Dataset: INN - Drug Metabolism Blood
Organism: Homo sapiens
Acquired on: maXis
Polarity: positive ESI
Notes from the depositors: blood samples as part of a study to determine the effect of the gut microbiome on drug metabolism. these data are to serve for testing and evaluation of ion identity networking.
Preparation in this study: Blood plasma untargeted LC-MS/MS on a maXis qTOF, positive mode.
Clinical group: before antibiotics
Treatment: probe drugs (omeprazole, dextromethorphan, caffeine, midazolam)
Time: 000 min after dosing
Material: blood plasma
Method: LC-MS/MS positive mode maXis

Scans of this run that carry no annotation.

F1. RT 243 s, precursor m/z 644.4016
- 129.088 (9)
- 133.092 (25)
- 144.109 (17)
- 151.095 (14)
- 158.998 (9)
- 165.099 (10)
- 187.113 (8)
- 288.925 (9)
- 502.770 (17)
- 522.313 (8)
- 527.073 (9)
- 542.761 (9)
- 546.128 (9)
- 549.049 (9)
- 601.185 (10)
- 623.337 (12)
- 626.783 (10)
- 644.397 (100)

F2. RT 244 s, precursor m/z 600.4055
- 89.059 (54)
- 95.084 (71)
- 99.085 (78)
- 103.074 (48)
- 205.145 (100)
- 242.935 (64)
- 263.191 (54)
- 267.055 (48)
- 310.757 (64)
- 377.025 (41)
- 435.178 (65)
- 448.262 (44)
- 455.866 (60)
- 469.025 (49)
- 538.217 (62)
- 566.180 (44)
- 569.188 (52)
- 598.405 (100)

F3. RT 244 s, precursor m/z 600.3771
- 89.061 (9)
- 101.056 (8)
- 103.074 (9)
- 133.082 (16)
- 147.101 (7)
- 205.134 (11)
- 238.873 (9)
- 297.184 (9)
- 305.152 (9)
- 307.210 (8)
- 333.133 (8)
- 459.210 (8)
- 496.051 (9)
- 533.012 (8)
- 544.231 (17)
- 564.657 (8)
- 566.362 (7)
- 600.380 (100)

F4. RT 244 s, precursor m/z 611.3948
- 89.085 (20)
- 101.058 (51)
- 147.081 (20)
- 191.123 (21)
- 222.972 (26)
- 231.146 (34)
- 260.164 (23)
- 280.919 (20)
- 355.234 (34)
- 386.192 (30)
- 485.150 (28)
- 498.160 (26)
- 526.145 (26)
- 536.318 (21)
- 556.016 (27)
- 557.159 (100)
- 572.150 (44)
- 608.375 (39)

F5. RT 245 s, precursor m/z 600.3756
- 101.059 (8)
- 133.083 (9)
- 147.100 (8)
- 162.092 (8)
- 189.110 (10)
- 191.128 (9)
- 202.117 (10)
- 205.129 (9)
- 289.183 (8)
- 334.223 (9)
- 389.043 (8)
- 418.908 (11)
- 434.877 (8)
- 495.135 (8)
- 498.866 (10)
- 556.009 (8)
- 595.241 (9)
- 600.379 (100)

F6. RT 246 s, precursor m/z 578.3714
- 87.044 (71)
- 89.060 (60)
- 101.060 (62)
- 103.071 (55)
- 115.071 (85)
- 117.087 (59)
- 177.118 (57)
- 191.131 (67)
- 223.139 (59)
- 235.151 (55)
- 318.199 (86)
- 330.861 (64)
- 422.095 (48)
- 477.013 (59)
- 523.091 (55)
- 558.375 (62)
- 575.048 (62)
- 575.377 (100)

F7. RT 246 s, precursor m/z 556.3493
- 99.084 (9)
- 101.062 (10)
- 103.077 (9)
- 149.109 (7)
- 166.090 (11)
- 176.125 (7)
- 205.994 (8)
- 206.945 (9)
- 287.131 (8)
- 293.206 (9)
- 307.209 (7)
- 325.132 (11)
- 332.265 (7)
- 383.077 (9)
- 497.223 (9)
- 513.366 (9)
- 528.792 (9)
- 556.344 (100)

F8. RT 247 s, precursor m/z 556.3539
- 85.066 (11)
- 103.078 (9)
- 133.072 (15)
- 196.102 (10)
- 198.134 (9)
- 214.093 (9)
- 221.136 (7)
- 302.252 (7)
- 377.231 (7)
- 428.993 (8)
- 450.709 (13)
- 459.173 (11)
- 475.051 (9)
- 515.105 (10)
- 537.042 (8)
- 539.064 (8)
- 554.308 (15)
- 556.348 (100)

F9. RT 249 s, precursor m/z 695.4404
- 89.042 (10)
- 104.077 (10)
- 129.097 (29)
- 178.119 (15)
- 191.140 (16)
- 221.101 (12)
- 252.955 (11)
- 304.689 (11)
- 356.953 (9)
- 385.719 (16)
- 456.201 (13)
- 537.312 (12)
- 541.231 (13)
- 573.850 (14)
- 587.040 (16)
- 660.436 (11)
- 692.936 (10)
- 695.434 (100)

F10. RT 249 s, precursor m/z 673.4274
- 89.063 (6)
- 115.114 (7)
- 148.104 (7)
- 161.118 (14)
- 301.117 (7)
- 434.957 (7)
- 437.254 (7)
- 491.324 (8)
- 534.763 (6)
- 573.778 (6)
- 601.072 (7)
- 616.272 (8)
- 632.838 (8)
- 637.897 (8)
- 669.936 (7)
- 671.403 (7)
- 671.447 (7)
- 673.431 (100)

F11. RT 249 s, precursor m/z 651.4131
- 86.069 (11)
- 99.080 (11)
- 143.055 (10)
- 147.102 (9)
- 205.139 (15)
- 214.005 (11)
- 244.145 (11)
- 258.919 (11)
- 278.905 (10)
- 369.925 (9)
- 374.954 (9)
- 395.287 (15)
- 438.338 (9)
- 473.150 (10)
- 572.142 (13)
- 594.867 (8)
- 614.159 (14)
- 651.410 (100)

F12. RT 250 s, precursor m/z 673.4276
- 86.095 (8)
- 87.078 (15)
- 133.085 (8)
- 187.113 (11)
- 205.145 (7)
- 220.961 (7)
- 290.984 (9)
- 343.823 (7)
- 348.341 (11)
- 365.263 (7)
- 399.060 (7)
- 401.258 (7)
- 557.160 (12)
- 616.180 (7)
- 625.212 (8)
- 637.393 (9)
- 670.971 (8)
- 673.425 (100)

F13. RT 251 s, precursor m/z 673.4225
- 103.076 (13)
- 147.103 (17)
- 192.138 (12)
- 215.146 (12)
- 226.909 (12)
- 282.106 (16)
- 284.909 (13)
- 362.724 (12)
- 362.765 (12)
- 453.956 (15)
- 496.246 (10)
- 506.979 (18)
- 546.777 (12)
- 549.232 (11)
- 556.196 (11)
- 581.180 (12)
- 670.943 (16)
- 673.418 (100)

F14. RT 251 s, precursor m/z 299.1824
- 103.077 (4)
- 196.076 (5)
- 203.061 (5)
- 253.160 (4)
- 254.179 (4)
- 279.233 (4)
- 299.183 (100)

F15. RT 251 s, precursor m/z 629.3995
- 80.950 (9)
- 87.083 (11)
- 133.084 (12)
- 146.080 (9)
- 147.097 (11)
- 229.142 (9)
- 239.149 (12)
- 277.172 (10)
- 293.220 (17)
- 313.166 (9)
- 353.156 (8)
- 453.294 (9)
- 495.044 (9)
- 495.286 (9)
- 546.833 (9)
- 570.252 (12)
- 597.929 (9)
- 629.398 (100)

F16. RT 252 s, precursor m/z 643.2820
- 121.061 (10)
- 187.116 (9)
- 214.941 (8)
- 231.140 (11)
- 238.154 (10)
- 265.011 (15)
- 283.021 (13)
- 366.927 (9)
- 463.220 (13)
- 466.735 (8)
- 482.224 (10)
- 516.237 (11)
- 522.277 (15)
- 529.354 (10)
- 544.226 (8)
- 594.983 (9)
- 641.281 (12)
- 643.284 (100)

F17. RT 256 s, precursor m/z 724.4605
- 173.102 (11)
- 187.138 (18)
- 196.119 (17)
- 213.118 (12)
- 231.136 (16)
- 278.193 (10)
- 389.210 (10)
- 477.014 (12)
- 485.216 (23)
- 545.040 (11)
- 587.941 (13)
- 604.787 (11)
- 608.917 (11)
- 680.134 (11)
- 706.087 (11)
- 718.123 (10)
- 722.520 (15)
- 724.464 (100)

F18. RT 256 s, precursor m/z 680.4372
- 103.074 (13)
- 115.074 (10)
- 143.105 (7)
- 147.105 (9)
- 148.104 (10)
- 178.115 (7)
- 197.059 (9)
- 205.130 (9)
- 206.894 (11)
- 215.132 (9)
- 247.136 (6)
- 376.871 (6)
- 421.107 (8)
- 423.109 (6)
- 516.875 (7)
- 619.281 (7)
- 677.400 (8)
- 680.432 (100)

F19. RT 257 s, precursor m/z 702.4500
- 131.104 (9)
- 299.178 (9)
- 300.910 (9)
- 317.736 (11)
- 437.215 (8)
- 448.143 (8)
- 510.973 (10)
- 567.250 (9)
- 583.915 (10)
- 611.521 (9)
- 616.726 (8)
- 644.005 (21)
- 645.014 (9)
- 665.917 (12)
- 683.999 (8)
- 695.931 (8)
- 699.408 (12)
- 702.443 (100)

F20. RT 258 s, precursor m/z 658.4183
- 115.079 (9)
- 142.078 (11)
- 205.133 (9)
- 210.937 (9)
- 214.913 (8)
- 290.861 (8)
- 322.217 (11)
- 325.210 (12)
- 359.221 (9)
- 458.203 (7)
- 559.018 (11)
- 594.061 (7)
- 595.202 (7)
- 603.054 (14)
- 616.188 (21)
- 617.185 (19)
- 618.194 (14)
- 658.417 (100)

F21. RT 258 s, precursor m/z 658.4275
- 89.064 (10)
- 101.063 (11)
- 206.151 (9)
- 263.192 (13)
- 279.171 (10)
- 395.256 (12)
- 418.890 (11)
- 426.795 (9)
- 534.988 (11)
- 544.992 (9)
- 547.365 (11)
- 558.177 (11)
- 587.370 (11)
- 616.184 (24)
- 617.196 (15)
- 619.348 (11)
- 650.354 (9)
- 658.422 (100)

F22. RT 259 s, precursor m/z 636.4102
- 103.073 (12)
- 147.099 (7)
- 285.179 (9)
- 293.193 (10)
- 315.179 (9)
- 325.112 (10)
- 432.905 (12)
- 434.248 (12)
- 459.301 (7)
- 498.249 (14)
- 501.920 (8)
- 583.287 (8)
- 592.875 (10)
- 600.358 (11)
- 602.011 (9)
- 617.039 (10)
- 633.419 (14)
- 636.404 (100)

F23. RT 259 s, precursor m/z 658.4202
- 102.102 (7)
- 179.116 (10)
- 189.147 (5)
- 205.133 (7)
- 238.131 (6)
- 247.148 (5)
- 324.878 (7)
- 374.231 (7)
- 403.137 (5)
- 426.123 (6)
- 441.067 (6)
- 475.246 (6)
- 546.416 (6)
- 617.174 (7)
- 624.325 (6)
- 628.644 (7)
- 656.259 (7)
- 658.416 (100)

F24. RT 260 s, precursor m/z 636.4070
- 103.078 (24)
- 123.119 (10)
- 133.086 (15)
- 134.089 (13)
- 151.098 (9)
- 161.118 (12)
- 198.137 (10)
- 287.079 (12)
- 297.889 (10)
- 324.105 (13)
- 461.089 (14)
- 498.257 (10)
- 520.226 (9)
- 565.599 (10)
- 580.283 (10)
- 592.176 (13)
- 633.404 (11)
- 636.400 (100)

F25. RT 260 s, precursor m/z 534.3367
- 101.063 (11)
- 103.076 (17)
- 115.114 (13)
- 133.086 (11)
- 135.003 (10)
- 142.938 (9)
- 162.118 (9)
- 186.122 (13)
- 240.872 (10)
- 267.169 (10)
- 315.259 (15)
- 327.007 (10)
- 390.312 (9)
- 419.369 (16)
- 432.235 (14)
- 492.239 (9)
- 510.315 (13)
- 534.336 (100)

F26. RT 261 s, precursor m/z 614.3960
- 123.118 (8)
- 145.093 (8)
- 147.090 (7)
- 173.122 (10)
- 187.109 (8)
- 205.147 (9)
- 219.158 (8)
- 237.162 (13)
- 298.891 (8)
- 365.260 (8)
- 385.284 (8)
- 422.372 (10)
- 499.151 (10)
- 507.061 (8)
- 528.150 (8)
- 558.007 (10)
- 561.662 (14)
- 614.387 (100)

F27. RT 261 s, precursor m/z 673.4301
- 124.092 (13)
- 140.904 (10)
- 189.149 (13)
- 210.115 (14)
- 216.923 (10)
- 235.182 (15)
- 239.135 (10)
- 243.124 (11)
- 284.180 (11)
- 431.041 (12)
- 453.866 (11)
- 495.344 (11)
- 505.196 (14)
- 526.800 (12)
- 546.749 (13)
- 562.959 (12)
- 636.890 (13)
- 673.422 (100)

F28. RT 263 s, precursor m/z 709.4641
- 103.076 (8)
- 131.110 (16)
- 186.123 (11)
- 187.108 (11)
- 220.004 (10)
- 315.175 (9)
- 368.980 (12)
- 375.990 (10)
- 564.014 (9)
- 570.415 (12)
- 663.003 (9)
- 666.738 (9)
- 667.998 (11)
- 673.422 (8)
- 693.442 (9)
- 698.936 (11)
- 707.448 (9)
- 709.456 (100)

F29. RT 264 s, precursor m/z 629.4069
- 99.043 (7)
- 101.094 (9)
- 115.063 (8)
- 149.016 (8)
- 173.094 (7)
- 203.068 (8)
- 217.135 (6)
- 245.153 (6)
- 417.173 (7)
- 419.217 (7)
- 421.240 (6)
- 426.070 (11)
- 490.010 (8)
- 537.712 (7)
- 539.200 (8)
- 626.927 (7)
- 627.389 (10)
- 629.401 (100)

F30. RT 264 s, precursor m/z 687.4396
- 89.060 (9)
- 103.075 (15)
- 104.044 (10)
- 117.088 (13)
- 120.079 (10)
- 133.089 (10)
- 147.101 (17)
- 195.107 (9)
- 230.959 (10)
- 235.150 (9)
- 311.192 (12)
- 373.227 (12)
- 375.213 (11)
- 478.222 (10)
- 515.276 (15)
- 651.917 (25)
- 685.771 (17)
- 687.437 (100)

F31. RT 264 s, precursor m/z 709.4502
- 83.026 (13)
- 147.028 (11)
- 169.112 (11)
- 251.091 (10)
- 318.204 (12)
- 351.213 (14)
- 363.141 (13)
- 438.204 (11)
- 477.182 (22)
- 504.865 (11)
- 563.668 (9)
- 563.856 (11)
- 601.687 (16)
- 643.296 (9)
- 643.739 (10)
- 648.097 (10)
- 706.303 (12)
- 709.446 (100)

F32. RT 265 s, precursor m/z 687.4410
- 85.064 (12)
- 87.081 (11)
- 103.085 (11)
- 175.133 (11)
- 195.116 (12)
- 198.139 (19)
- 205.141 (15)
- 222.145 (11)
- 334.945 (11)
- 351.238 (11)
- 383.796 (12)
- 387.750 (15)
- 449.156 (10)
- 540.366 (15)
- 611.187 (12)
- 624.093 (13)
- 651.918 (10)
- 687.444 (100)

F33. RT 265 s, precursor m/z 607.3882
- 101.099 (13)
- 145.119 (9)
- 159.117 (10)
- 159.135 (9)
- 203.169 (12)
- 263.188 (10)
- 295.840 (9)
- 302.952 (9)
- 308.226 (11)
- 343.853 (11)
- 396.737 (10)
- 438.757 (9)
- 486.809 (10)
- 550.131 (9)
- 570.368 (21)
- 604.921 (9)
- 605.370 (15)
- 607.381 (100)

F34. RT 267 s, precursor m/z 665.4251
- 81.032 (10)
- 136.921 (7)
- 209.119 (11)
- 223.142 (10)
- 256.245 (9)
- 298.001 (9)
- 311.847 (7)
- 417.941 (9)
- 452.225 (10)
- 459.272 (11)
- 477.002 (9)
- 529.842 (10)
- 621.886 (8)
- 624.029 (8)
- 639.369 (8)
- 650.579 (13)
- 662.430 (8)
- 665.425 (100)

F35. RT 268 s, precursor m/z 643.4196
- 89.062 (64)
- 103.079 (48)
- 133.086 (97)
- 139.099 (58)
- 147.100 (100)
- 191.125 (52)
- 223.137 (71)
- 249.170 (55)
- 263.232 (52)
- 283.025 (50)
- 458.927 (79)
- 463.219 (88)
- 488.799 (59)
- 513.062 (44)
- 543.287 (52)
- 582.772 (47)
- 586.155 (48)
- 603.231 (44)

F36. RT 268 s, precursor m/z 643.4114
- 89.062 (10)
- 131.106 (13)
- 188.066 (9)
- 203.082 (12)
- 205.139 (10)
- 212.152 (21)
- 243.141 (13)
- 283.686 (11)
- 341.291 (8)
- 350.114 (10)
- 371.143 (10)
- 382.822 (10)
- 462.895 (8)
- 574.904 (9)
- 601.130 (10)
- 605.343 (9)
- 611.997 (8)
- 643.415 (100)

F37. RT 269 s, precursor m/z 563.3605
- 101.092 (8)
- 137.000 (9)
- 215.127 (13)
- 229.152 (10)
- 230.887 (8)
- 235.152 (9)
- 293.216 (10)
- 317.216 (9)
- 354.241 (12)
- 374.226 (10)
- 388.147 (11)
- 462.254 (8)
- 521.962 (10)
- 524.281 (10)
- 529.961 (9)
- 542.735 (11)
- 560.587 (9)
- 563.358 (100)

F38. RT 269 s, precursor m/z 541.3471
- 81.032 (12)
- 95.050 (10)
- 177.102 (11)
- 177.118 (12)
- 240.136 (16)
- 275.144 (10)
- 355.179 (11)
- 360.779 (10)
- 372.169 (9)
- 440.186 (14)
- 475.955 (12)
- 478.752 (9)
- 484.575 (12)
- 519.984 (10)
- 530.846 (10)
- 538.224 (17)
- 539.674 (18)
- 541.343 (100)

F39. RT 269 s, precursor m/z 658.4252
- 123.120 (49)
- 133.087 (54)
- 151.142 (61)
- 216.130 (62)
- 248.178 (56)
- 253.153 (57)
- 278.197 (93)
- 278.878 (61)
- 325.025 (54)
- 373.221 (82)
- 386.907 (56)
- 557.356 (64)
- 616.116 (54)
- 616.172 (100)
- 632.787 (54)
- 636.721 (52)
- 637.889 (79)
- 647.609 (56)

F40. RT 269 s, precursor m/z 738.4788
- 159.134 (9)
- 187.114 (12)
- 191.128 (10)
- 230.127 (8)
- 290.196 (12)
- 332.212 (14)
- 392.247 (13)
- 438.672 (9)
- 500.754 (14)
- 507.319 (8)
- 539.275 (8)
- 546.260 (9)
- 620.618 (11)
- 633.021 (8)
- 696.981 (10)
- 718.057 (11)
- 735.233 (19)
- 738.476 (100)

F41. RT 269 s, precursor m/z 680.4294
- 177.108 (10)
- 203.164 (8)
- 210.885 (8)
- 233.067 (6)
- 305.254 (6)
- 353.289 (8)
- 385.267 (7)
- 484.788 (7)
- 489.149 (6)
- 501.960 (7)
- 545.221 (6)
- 553.141 (6)
- 573.166 (10)
- 603.531 (7)
- 618.065 (6)
- 644.438 (8)
- 677.423 (7)
- 680.428 (100)

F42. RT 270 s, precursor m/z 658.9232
- 89.064 (16)
- 101.096 (15)
- 133.063 (10)
- 145.126 (12)
- 187.110 (11)
- 215.142 (11)
- 261.204 (9)
- 305.998 (11)
- 320.825 (10)
- 404.866 (10)
- 437.205 (11)
- 613.178 (11)
- 613.559 (11)
- 616.178 (10)
- 617.178 (11)
- 656.424 (13)
- 656.925 (12)
- 658.923 (100)

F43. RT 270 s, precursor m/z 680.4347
- 117.092 (11)
- 117.153 (14)
- 143.822 (12)
- 159.134 (12)
- 193.114 (17)
- 226.955 (13)
- 231.139 (15)
- 233.160 (13)
- 270.960 (12)
- 274.869 (11)
- 361.229 (12)
- 541.838 (11)
- 563.056 (13)
- 617.171 (13)
- 676.951 (12)
- 677.908 (16)
- 678.418 (11)
- 680.434 (100)

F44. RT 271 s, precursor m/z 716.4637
- 101.061 (19)
- 103.074 (17)
- 104.055 (18)
- 147.100 (28)
- 190.151 (17)
- 249.175 (34)
- 267.171 (38)
- 357.206 (17)
- 461.355 (20)
- 501.814 (18)
- 507.160 (20)
- 635.901 (26)
- 660.322 (18)
- 665.893 (19)
- 680.434 (26)
- 687.207 (17)
- 690.919 (22)
- 716.455 (100)

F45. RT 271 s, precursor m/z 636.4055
- 145.108 (15)
- 157.127 (10)
- 205.161 (9)
- 374.228 (9)
- 403.176 (9)
- 463.266 (10)
- 479.195 (8)
- 496.283 (9)
- 520.327 (8)
- 531.042 (10)
- 558.826 (11)
- 561.345 (9)
- 577.080 (9)
- 598.021 (10)
- 598.245 (9)
- 621.500 (9)
- 634.427 (8)
- 636.402 (100)

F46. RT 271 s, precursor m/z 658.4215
- 82.945 (11)
- 103.074 (13)
- 143.109 (11)
- 145.119 (17)
- 147.103 (19)
- 167.107 (11)
- 236.159 (15)
- 260.160 (11)
- 322.106 (11)
- 337.307 (15)
- 436.269 (10)
- 480.368 (11)
- 523.368 (11)
- 539.792 (10)
- 655.930 (19)
- 656.069 (11)
- 656.750 (12)
- 658.423 (100)

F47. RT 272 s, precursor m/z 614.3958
- 117.091 (9)
- 133.085 (20)
- 147.098 (8)
- 159.099 (9)
- 208.136 (13)
- 311.201 (9)
- 363.133 (8)
- 386.902 (9)
- 398.779 (8)
- 431.233 (13)
- 449.195 (9)
- 533.333 (9)
- 557.160 (19)
- 593.356 (20)
- 611.914 (18)
- 612.033 (8)
- 612.368 (10)
- 614.388 (100)

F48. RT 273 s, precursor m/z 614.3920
- 87.045 (10)
- 101.102 (13)
- 133.083 (10)
- 171.116 (13)
- 177.106 (19)
- 227.153 (14)
- 286.141 (10)
- 311.143 (10)
- 349.209 (15)
- 430.971 (12)
- 431.682 (11)
- 467.283 (10)
- 513.751 (11)
- 556.967 (10)
- 603.878 (10)
- 612.038 (10)
- 612.341 (10)
- 614.398 (100)

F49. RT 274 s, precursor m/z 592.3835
- 89.060 (12)
- 101.061 (6)
- 123.046 (7)
- 133.083 (6)
- 135.103 (6)
- 141.087 (6)
- 143.109 (9)
- 145.116 (6)
- 174.863 (6)
- 225.184 (7)
- 241.133 (7)
- 266.179 (7)
- 402.917 (6)
- 456.763 (7)
- 568.297 (8)
- 578.668 (7)
- 589.461 (8)
- 592.379 (100)

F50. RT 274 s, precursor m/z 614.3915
- 101.096 (10)
- 191.126 (12)
- 194.898 (13)
- 201.073 (10)
- 216.147 (15)
- 288.147 (9)
- 371.226 (10)
- 385.193 (10)
- 402.859 (9)
- 482.523 (10)
- 495.254 (13)
- 514.424 (9)
- 557.164 (12)
- 573.024 (10)
- 578.868 (10)
- 595.217 (10)
- 612.716 (10)
- 614.394 (100)

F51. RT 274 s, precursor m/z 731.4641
- 101.097 (14)
- 196.110 (14)
- 209.110 (12)
- 221.136 (12)
- 233.031 (15)
- 271.179 (15)
- 477.840 (11)
- 524.856 (17)
- 539.275 (11)
- 540.839 (11)
- 541.105 (11)
- 595.151 (13)
- 631.132 (12)
- 694.993 (14)
- 706.436 (10)
- 728.571 (10)
- 729.517 (13)
- 731.470 (100)

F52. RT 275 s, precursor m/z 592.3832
- 87.085 (5)
- 89.059 (9)
- 101.062 (5)
- 147.040 (8)
- 147.100 (10)
- 162.995 (5)
- 177.112 (6)
- 179.098 (5)
- 180.088 (5)
- 187.113 (6)
- 233.170 (5)
- 289.237 (7)
- 304.122 (5)
- 452.245 (5)
- 477.277 (6)
- 488.539 (7)
- 590.234 (6)
- 592.381 (100)

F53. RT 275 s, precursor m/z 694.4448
- 92.101 (7)
- 115.109 (8)
- 147.097 (14)
- 189.118 (9)
- 199.086 (7)
- 205.140 (7)
- 253.099 (8)
- 254.942 (8)
- 263.187 (8)
- 365.133 (11)
- 413.151 (9)
- 414.108 (9)
- 473.235 (7)
- 560.169 (10)
- 597.665 (10)
- 601.241 (7)
- 657.416 (10)
- 694.446 (100)

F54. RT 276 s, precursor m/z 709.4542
- 87.080 (9)
- 198.855 (8)
- 205.888 (7)
- 237.039 (7)
- 240.905 (8)
- 274.176 (13)
- 296.170 (12)
- 301.161 (10)
- 352.254 (11)
- 365.128 (7)
- 616.691 (13)
- 670.986 (7)
- 672.440 (8)
- 677.156 (11)
- 686.456 (7)
- 707.286 (8)
- 707.477 (11)
- 709.445 (100)

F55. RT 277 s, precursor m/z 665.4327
- 101.098 (9)
- 103.071 (7)
- 145.128 (7)
- 147.103 (6)
- 191.132 (6)
- 200.853 (6)
- 225.069 (7)
- 226.953 (7)
- 268.170 (6)
- 288.931 (6)
- 296.189 (6)
- 462.913 (5)
- 519.761 (5)
- 654.954 (6)
- 662.938 (10)
- 662.952 (11)
- 663.464 (8)
- 665.431 (100)

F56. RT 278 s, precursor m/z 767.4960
- 103.076 (16)
- 187.138 (11)
- 203.168 (10)
- 205.142 (11)
- 206.146 (10)
- 359.170 (14)
- 428.767 (11)
- 466.303 (11)
- 483.263 (10)
- 510.919 (12)
- 591.062 (12)
- 619.137 (10)
- 638.309 (11)
- 640.373 (13)
- 679.178 (11)
- 731.491 (11)
- 748.218 (10)
- 767.495 (100)

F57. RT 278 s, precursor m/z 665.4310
- 85.064 (9)
- 133.085 (14)
- 145.083 (9)
- 181.117 (11)
- 202.122 (9)
- 230.152 (11)
- 252.897 (8)
- 259.146 (12)
- 288.923 (9)
- 356.183 (8)
- 358.875 (8)
- 365.133 (8)
- 488.231 (12)
- 549.212 (9)
- 589.014 (9)
- 642.422 (10)
- 663.451 (15)
- 665.428 (100)

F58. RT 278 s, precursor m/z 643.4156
- 101.097 (17)
- 147.099 (7)
- 159.136 (8)
- 173.119 (7)
- 181.086 (8)
- 205.149 (12)
- 268.182 (8)
- 276.904 (8)
- 329.235 (9)
- 361.095 (8)
- 388.950 (8)
- 431.205 (8)
- 485.040 (7)
- 630.618 (7)
- 640.404 (7)
- 641.398 (16)
- 641.711 (8)
- 643.412 (100)

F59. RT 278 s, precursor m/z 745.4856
- 129.050 (20)
- 133.085 (34)
- 175.135 (15)
- 177.118 (16)
- 220.147 (17)
- 296.191 (17)
- 354.782 (15)
- 390.876 (16)
- 449.296 (13)
- 483.082 (18)
- 493.063 (13)
- 677.810 (14)
- 681.428 (14)
- 685.964 (15)
- 689.160 (15)
- 709.423 (18)
- 742.998 (14)
- 745.482 (100)

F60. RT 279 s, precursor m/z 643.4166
- 145.125 (6)
- 159.127 (11)
- 165.102 (7)
- 193.129 (9)
- 205.145 (6)
- 234.957 (5)
- 238.134 (7)
- 316.812 (8)
- 407.300 (6)
- 440.887 (7)
- 489.281 (7)
- 490.795 (8)
- 523.344 (6)
- 566.236 (7)
- 622.402 (6)
- 640.397 (6)
- 641.727 (6)
- 643.411 (100)
